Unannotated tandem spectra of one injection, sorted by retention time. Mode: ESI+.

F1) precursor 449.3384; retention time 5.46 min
449.341=100 / 59.063=38 / 431.374=12 / 165.092=3 / 166.094=2

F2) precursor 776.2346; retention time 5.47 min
776.232=100 / 371.101=61 / 355.070=55 / 445.119=36 / 429.088=33 / 741.195=30 / 281.050=26 / 503.107=25 / 341.018=22 / 297.081=11 / 266.998=10 / 519.140=10 / 223.062=9 / 389.111=5 / 415.035=4 / 207.030=3

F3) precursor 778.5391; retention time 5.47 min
373.100=100 / 357.068=98 / 355.070=97 / 371.102=97 / 743.196=96 / 447.117=69 / 431.088=67 / 778.533=62 / 281.051=56 / 356.071=55 / 505.107=54 / 372.102=50 / 445.118=46 / 341.017=43 / 429.089=42 / 343.015=40 / 283.049=34 / 446.119=33 / 430.090=30 / 282.052=26 / 223.063=26 / 266.998=25

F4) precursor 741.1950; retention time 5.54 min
682.481=100 / 741.199=41 / 730.536=40 / 503.111=35 / 281.050=27 / 558.483=26 / 730.569=21 / 732.569=13 / 429.089=12 / 184.070=9 / 341.017=8 / 355.076=7 / 663.248=7 / 731.536=5 / 711.526=5 / 429.068=4

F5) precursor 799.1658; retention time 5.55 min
799.164=100 / 184.072=4 / 741.570=4 / 599.513=3 / 391.293=3 / 753.510=3 / 782.548=2 / 149.019=2 / 185.078=2 / 626.047=1 / 537.981=1 / 752.552=1 / 730.556=1 / 392.298=1 / 782.560=1 / 752.526=1 / 626.097=1 / 626.118=1

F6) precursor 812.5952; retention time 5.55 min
754.539=100 / 812.592=59 / 184.072=12 / 794.601=6 / 752.525=4

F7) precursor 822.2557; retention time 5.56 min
822.255=100 / 59.063=4 / 762.463=3 / 371.093=2 / 184.076=2 / 763.469=2 / 763.503=2 / 791.026=1 / 776.509=1 / 502.315=1 / 357.057=1 / 60.072=1 / 147.065=1

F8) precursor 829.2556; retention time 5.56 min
811.603=100 / 829.266=47 / 184.073=33 / 810.602=22 / 770.451=13 / 769.484=12 / 71.062=9 / 185.074=6 / 503.336=6 / 769.551=5 / 826.569=4

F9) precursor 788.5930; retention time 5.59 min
730.539=100 / 788.593=37 / 184.073=12

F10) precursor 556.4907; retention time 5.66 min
556.498=100 / 371.230=61 / 88.113=48 / 373.098=27 / 539.411=25 / 521.513=24 / 503.494=16 / 475.431=15 / 539.453=8

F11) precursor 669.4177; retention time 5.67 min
669.426=100 / 59.065=14 / 611.399=2

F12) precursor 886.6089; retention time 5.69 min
886.616=100 / 103.087=11 / 868.618=6 / 516.316=3 / 828.612=3 / 767.467=3 / 804.545=2 / 184.072=2 / 758.571=2 / 869.599=2 / 828.549=2 / 828.634=2 / 102.138=1 / 803.513=1 / 756.577=1 / 626.524=1 / 825.939=1

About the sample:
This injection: method: positive mode QTOF; run type: pooled QC
Title: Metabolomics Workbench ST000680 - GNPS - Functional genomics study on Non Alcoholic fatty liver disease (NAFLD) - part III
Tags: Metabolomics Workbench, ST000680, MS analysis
